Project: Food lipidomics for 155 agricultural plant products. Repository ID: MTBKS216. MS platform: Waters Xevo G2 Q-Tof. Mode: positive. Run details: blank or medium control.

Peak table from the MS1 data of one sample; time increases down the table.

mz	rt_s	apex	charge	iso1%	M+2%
151.125	623	6.0e2	-	-	-
427.382	623	6.7e2	-	-	-
128.108	623	5.3e2	-	-	-
279.154	623	5.0e2	-	-	-
167.036	623	4.0e2	-	-	-
248.171	623	2.7e2	-	-	-
156.140	623	2.6e2	-	-	-
338.334	623	2.0e2	-	-	-
285.220	623	2.0e2	-	-	-
198.159	624	3.0e2	-	-	-
810.753	624	2.7e2	-	-	-
171.134	624	3.4e2	-	-	-
172.170	624	2.1e2	-	-	-
934.869	624	3.5e2	-	-	-
111.093	624	2.7e2	-	-	-
206.150	624	2.6e2	-	-	-
195.123	624	3.0e2	-	-	-
260.203	624	2.0e2	-	-	-
392.289	625	6.6e2	-	-	-
156.109	625	3.6e2	-	-	-
219.175	625	2.7e2	-	-	-
413.269	625	2.7e2	-	-	-
170.155	625	2.2e2	-	-	-
125.106	625	3.3e2	-	-	-
449.338	625	2.2e2	-	-	-
207.158	625	5.0e2	-	-	-
837.756	625	2.8e2	-	-	-
241.190	626	4.0e2	-	-	-
155.121	626	1.9e2	-	-	-
183.151	626	4.4e2	-	-	-
237.115	626	2.4e2	-	-	-
436.346	626	2.0e2	-	-	-
171.149	626	4.5e2	-	-	-
279.165	626	2.7e2	-	-	-
251.185	626	2.4e2	-	-	-
198.163	626	2.4e2	-	-	-
251.132	627	2.1e2	-	-	-
450.348	627	2.0e2	-	-	-
139.124	627	5.8e2	-	-	-
824.770	627	2.6e2	-	-	-
199.176	628	3.2e2	-	-	-
137.110	628	2.3e2	-	-	-
338.346	628	2.0e2	-	-	-
301.211	629	6.0e2	-	-	-
209.082	629	3.6e2	-	-	-
125.109	629	2.4e2	-	-	-
167.033	629	6.2e2	-	-	-
285.222	629	2.4e2	-	-	-
114.089	629	2.2e2	-	-	-
108.903	629	3.8e2	-	-	-
199.169	629	2.6e2	-	-	-
183.147	630	6.3e2	-	-	-
198.161	630	2.7e2	-	-	-
130.052	630	2.4e2	-	-	-
151.123	630	6.7e2	-	-	-
158.161	630	2.8e2	-	-	-
279.158	630	5.1e2	-	-	-
948.884	630	2.0e2	1	79	-
207.165	631	6.0e2	-	-	-
922.886	631	2.4e2	-	-	-
165.138	631	2.3e2	-	-	-
450.353	631	2.0e2	-	-	-
199.177	631	4.1e2	-	-	-
209.156	631	2.6e2	-	-	-
167.036	631	4.7e2	-	-	-
157.097	631	2.4e2	-	-	-
156.138	632	4.6e2	-	-	-
151.125	632	3.1e2	-	-	-
243.019	632	2.4e2	-	-	-
158.155	632	4.2e2	-	-	-
155.122	633	3.8e2	-	-	-
130.050	633	2.5e2	-	-	-
153.139	633	2.3e2	-	-	-
413.263	633	2.2e2	-	-	-
302.220	633	2.2e2	-	-	-
114.093	633	3.3e2	-	-	-
248.166	633	2.2e2	-	-	-
183.146	634	4.1e2	-	-	-
169.100	634	3.0e2	-	-	-
279.155	634	3.0e2	-	-	-
371.316	634	2.7e2	-	-	-
206.152	634	2.3e2	-	-	-
427.380	634	6.5e2	-	-	-
155.118	634	4.1e2	-	-	-
137.109	634	2.7e2	-	-	-
329.154	634	2.0e2	-	-	-
111.093	634	2.9e2	-	-	-
265.142	635	3.6e2	-	-	-
285.213	635	2.2e2	-	-	-
173.124	635	4.4e2	-	-	-
309.216	635	2.9e2	-	-	-
183.149	636	6.3e2	-	-	-
156.134	636	2.4e2	-	-	-
948.892	636	2.3e2	-	-	-
171.137	636	4.4e2	-	-	-
199.168	636	4.8e2	-	-	-
217.114	636	2.8e2	-	-	-
155.070	636	2.6e2	-	-	-
199.172	636	3.9e2	-	-	-
237.107	637	3.2e2	-	-	-
303.230	637	2.8e2	-	-	-
241.203	637	2.2e2	-	-	-
153.124	637	2.3e2	-	-	-
114.093	637	2.0e2	-	-	-
139.124	637	6.3e2	-	-	-
151.123	637	5.8e2	-	-	-
251.133	637	5.4e2	-	-	-
259.195	638	2.7e2	-	-	-
156.142	638	2.4e2	-	-	-
129.099	638	5.0e2	-	-	-
237.188	638	2.5e2	-	-	-
155.123	638	2.1e2	-	-	-
302.224	638	2.1e2	-	-	-
167.034	638	6.2e2	-	-	-
125.108	638	2.5e2	-	-	-
111.093	638	2.4e2	-	-	-
183.145	639	6.5e2	-	-	-
936.886	639	2.8e2	-	-	-
128.103	639	4.3e2	-	-	-
948.905	639	2.6e2	-	-	-
155.110	639	2.8e2	-	-	-
207.153	640	2.7e2	-	-	-
171.131	640	2.1e2	-	-	-
219.178	640	2.9e2	-	-	-
128.108	640	4.0e2	-	-	-
209.078	641	3.3e2	-	-	-
191.071	641	2.7e2	-	-	-
234.054	641	2.6e2	-	-	-
977.922	641	2.4e2	-	-	-
936.903	641	4.3e2	-	-	-
195.123	641	2.6e2	-	-	-
128.102	641	2.4e2	-	-	-
371.319	642	3.7e2	-	-	-
937.882	642	2.0e2	-	-	-
450.377	642	2.2e2	-	-	-
111.117	642	2.2e2	-	-	-
338.342	642	3.7e2	-	-	-
251.186	642	3.3e2	-	-	-
125.109	642	3.2e2	-	-	-
155.116	642	2.3e2	-	-	-
963.917	642	2.2e2	-	-	-
190.962	643	5.4e2	-	-	-
158.154	643	4.4e2	-	-	-
267.165	643	2.4e2	-	-	-
335.231	643	3.9e2	-	-	-
111.091	643	2.2e2	-	-	-
237.189	644	2.4e2	-	-	-
137.105	644	2.2e2	-	-	-
450.360	644	2.0e2	-	-	-
183.151	644	4.7e2	-	-	-
156.139	644	4.0e2	-	-	-
217.114	644	2.5e2	-	-	-
198.163	644	3.3e2	-	-	-
184.154	644	2.2e2	-	-	-
279.157	644	5.2e2	-	-	-
199.172	644	2.9e2	-	-	-
139.052	644	2.3e2	-	-	-
428.387	644	2.1e2	-	-	-
207.160	645	4.9e2	-	-	-
937.916	645	3.0e2	-	-	-
450.352	645	2.2e2	-	-	-
293.212	645	2.1e2	-	-	-
251.181	645	4.7e2	-	-	-
209.084	645	3.9e2	-	-	-
419.316	645	3.2e2	-	-	-
111.094	645	5.2e2	-	-	-
265.139	645	2.2e2	-	-	-
427.383	646	5.4e2	-	-	-
128.107	646	5.1e2	-	-	-
936.892	646	3.9e2	-	-	-
142.121	646	3.2e2	-	-	-
205.074	646	4.2e2	-	-	-
165.141	646	2.4e2	-	-	-
338.338	646	4.6e2	-	-	-
436.349	647	2.1e2	-	-	-
237.183	647	2.4e2	-	-	-
436.333	647	2.2e2	-	-	-
427.374	647	5.9e2	-	-	-
309.231	647	2.4e2	-	-	-
199.171	648	4.0e2	-	-	-
125.111	648	3.2e2	-	-	-
114.093	648	3.1e2	-	-	-
167.035	648	6.1e2	-	-	-
125.105	648	3.8e2	-	-	-
158.154	648	2.2e2	-	-	-
183.149	648	5.7e2	-	-	-
251.182	648	4.8e2	-	-	-
151.126	648	3.0e2	-	-	-
962.922	648	2.3e2	-	-	-
139.127	648	3.4e2	-	-	-
170.155	648	2.2e2	-	-	-
301.215	649	6.2e2	-	-	-
171.135	649	5.0e2	-	-	-
129.101	649	3.8e2	-	-	-
187.129	649	2.6e2	-	-	-
217.107	649	2.1e2	-	-	-
279.158	649	5.4e2	-	-	-
156.114	649	2.8e2	-	-	-
129.105	649	4.4e2	-	-	-
309.224	649	2.4e2	-	-	-
191.071	650	2.2e2	-	-	-
197.161	650	2.1e2	-	-	-
251.186	650	3.6e2	-	-	-
413.270	650	3.0e2	-	-	-
436.341	650	4.6e2	-	-	-
171.147	651	5.8e2	-	-	-
111.090	651	2.2e2	-	-	-
338.349	651	3.0e2	-	-	-
207.151	651	3.0e2	-	-	-
155.113	651	2.5e2	-	-	-
183.144	651	4.7e2	-	-	-
338.335	652	3.8e2	-	-	-
251.183	652	3.5e2	-	-	-
207.154	652	6.1e2	-	-	-
139.124	652	6.4e2	-	-	-
171.152	652	5.2e2	-	-	-
114.095	652	3.2e2	-	-	-
209.087	652	2.1e2	-	-	-
451.358	653	3.1e2	-	-	-
137.109	653	2.4e2	-	-	-
158.155	653	2.9e2	-	-	-
188.202	653	2.2e2	-	-	-
111.093	653	2.2e2	-	-	-
449.338	653	3.6e2	-	-	-
206.154	653	2.3e2	-	-	-
251.172	653	2.1e2	-	-	-
198.163	653	2.0e2	-	-	-
219.172	653	3.2e2	-	-	-
850.770	653	2.5e2	-	-	-
207.164	654	3.1e2	-	-	-
198.158	654	2.9e2	-	-	-
327.082	654	2.6e2	-	-	-
155.119	654	4.0e2	-	-	-
951.927	655	3.3e2	-	-	-
279.097	655	2.7e2	-	-	-
248.162	655	2.1e2	-	-	-
128.108	655	5.4e2	-	-	-
950.917	655	3.0e2	-	-	-
419.308	655	2.0e2	-	-	-
142.128	655	3.2e2	-	-	-
251.126	655	2.5e2	-	-	-
191.073	655	2.2e2	-	-	-
392.293	656	3.2e2	-	-	-
151.128	656	3.7e2	-	-	-
156.113	656	2.9e2	-	-	-
156.136	656	2.1e2	-	-	-
151.125	656	3.6e2	-	-	-
950.908	656	2.1e2	-	-	-
171.144	657	5.5e2	-	-	-
199.167	657	4.9e2	-	-	-
219.175	658	2.8e2	-	-	-
301.216	658	4.0e2	-	-	-
235.167	658	3.1e2	-	-	-
279.091	658	2.3e2	-	-	-
822.757	658	3.2e2	1	37	-
450.350	659	5.0e2	1	39	-
237.172	659	2.0e2	-	-	-
392.287	659	5.6e2	-	-	-
129.104	659	3.7e2	-	-	-
428.380	659	3.0e2	-	-	-
183.150	659	6.8e2	-	-	-
137.110	659	3.5e2	-	-	-
167.035	659	4.7e2	-	-	-
413.268	659	2.8e2	-	-	-
171.131	659	2.5e2	-	-	-
125.107	660	6.3e2	-	-	-
392.280	660	4.5e2	-	-	-
151.122	660	3.2e2	-	-	-
248.164	660	2.5e2	-	-	-
156.139	660	2.1e2	-	-	-
128.106	661	4.0e2	-	-	-
195.123	661	2.2e2	-	-	-
850.769	661	3.0e2	-	-	-
153.138	661	2.6e2	-	-	-
158.156	661	5.5e2	-	-	-
950.883	661	2.7e2	-	-	-
249.148	661	2.0e2	-	-	-
156.116	661	2.0e2	-	-	-
151.118	661	5.8e2	-	-	-
125.111	661	3.5e2	-	-	-
209.080	661	2.6e2	-	-	-
251.133	662	4.6e2	-	-	-
207.159	663	6.3e2	-	-	-
279.097	663	3.6e2	-	-	-
209.084	663	2.5e2	-	-	-
234.058	663	3.8e2	-	-	-
824.752	664	2.7e2	-	-	-
449.346	664	2.7e2	-	-	-
217.106	665	3.5e2	-	-	-
111.092	665	2.6e2	-	-	-
157.140	665	2.3e2	-	-	-
199.170	665	3.9e2	-	-	-
338.343	665	3.0e2	-	-	-
183.144	665	3.8e2	-	-	-
139.049	665	2.1e2	-	-	-
251.125	666	3.9e2	-	-	-
450.354	666	3.0e2	-	-	-
219.173	666	2.6e2	-	-	-
413.257	666	2.1e2	-	-	-
419.314	666	6.5e2	-	-	-
209.083	666	2.6e2	-	-	-
139.125	667	4.4e2	-	-	-
279.085	667	2.2e2	-	-	-
139.122	667	6.1e2	-	-	-
125.108	667	4.1e2	-	-	-
428.385	667	2.5e2	-	-	-
167.032	667	5.8e2	-	-	-
128.105	667	2.6e2	-	-	-
195.122	668	3.3e2	-	-	-
199.171	668	3.2e2	-	-	-
251.191	668	4.0e2	-	-	-
151.096	668	2.3e2	-	-	-
251.181	669	3.2e2	-	-	-
235.163	669	2.2e2	-	-	-
207.164	669	2.0e2	-	-	-
167.037	669	4.1e2	-	-	-
267.149	669	2.4e2	-	-	-
251.128	669	3.0e2	-	-	-
156.138	669	2.8e2	-	-	-
155.123	669	2.7e2	-	-	-
114.093	670	3.1e2	-	-	-
170.156	670	4.6e2	-	-	-
167.032	670	4.6e2	-	-	-
167.105	670	2.4e2	-	-	-
158.152	670	3.0e2	-	-	-
338.331	671	4.8e2	-	-	-
207.168	671	3.7e2	-	-	-
428.370	671	3.1e2	-	-	-
156.142	671	2.3e2	-	-	-
151.121	671	4.2e2	-	-	-
371.314	672	2.6e2	-	-	-
129.100	672	6.7e2	-	-	-
338.347	672	2.6e2	-	-	-
158.156	673	2.4e2	-	-	-
207.157	673	5.9e2	-	-	-
125.107	673	4.0e2	-	-	-
195.138	673	2.2e2	-	-	-
128.107	673	4.7e2	-	-	-
151.114	673	3.4e2	-	-	-
142.123	673	2.9e2	-	-	-
419.312	673	2.9e2	-	-	-
139.125	674	4.1e2	-	-	-
301.221	674	5.9e2	-	-	-
128.110	674	3.8e2	-	-	-
183.153	675	5.4e2	-	-	-
327.085	675	2.2e2	-	-	-
427.382	675	5.7e2	-	-	-
964.912	675	5.5e2	-	-	-
199.167	675	3.0e2	-	-	-
251.128	675	2.1e2	-	-	-
823.761	675	2.0e2	-	-	-
114.092	675	2.0e2	-	-	-
139.121	675	5.7e2	-	-	-
183.148	675	5.4e2	-	-	-
237.177	675	2.8e2	-	-	-
228.196	675	2.4e2	-	-	-
207.162	676	3.1e2	-	-	-
219.172	676	3.0e2	-	-	-
838.791	676	2.0e2	-	-	-
125.105	676	3.7e2	-	-	-
413.267	676	3.6e2	-	-	-
209.080	676	4.2e2	-	-	-
129.099	677	2.8e2	-	-	-
151.126	677	3.4e2	-	-	-
207.158	677	2.8e2	-	-	-
235.167	677	2.5e2	-	-	-
338.344	678	3.2e2	-	-	-
251.185	678	2.6e2	-	-	-
137.108	678	2.2e2	-	-	-
1519.434	678	2.2e2	-	-	-
199.173	679	2.7e2	-	-	-
125.109	679	4.5e2	-	-	-
338.332	679	2.5e2	-	-	-
155.120	679	4.1e2	-	-	-
450.341	679	2.5e2	-	-	-
158.155	679	2.1e2	-	-	-
427.378	679	5.3e2	-	-	-
219.176	679	3.3e2	-	-	-
301.214	680	6.2e2	-	-	-
139.125	680	5.7e2	-	-	-
167.037	680	4.9e2	-	-	-
137.109	680	2.4e2	-	-	-
279.095	680	2.1e2	-	-	-
1518.454	680	2.3e2	-	-	-
517.294	680	2.3e2	-	-	-
128.108	680	4.9e2	-	-	-
207.155	680	3.3e2	-	-	-
156.115	680	2.1e2	-	-	-
301.209	681	4.2e2	-	-	-
199.169	681	5.4e2	-	-	-
217.107	681	4.6e2	-	-	-
129.109	681	2.9e2	-	-	-
142.120	681	2.5e2	-	-	-
271.279	681	2.4e2	-	-	-
171.152	681	4.4e2	-	-	-
170.153	681	3.3e2	-	-	-
114.091	681	2.6e2	-	-	-
171.142	681	4.6e2	-	-	-
436.338	682	3.1e2	-	-	-
796.734	682	2.7e2	-	-	-
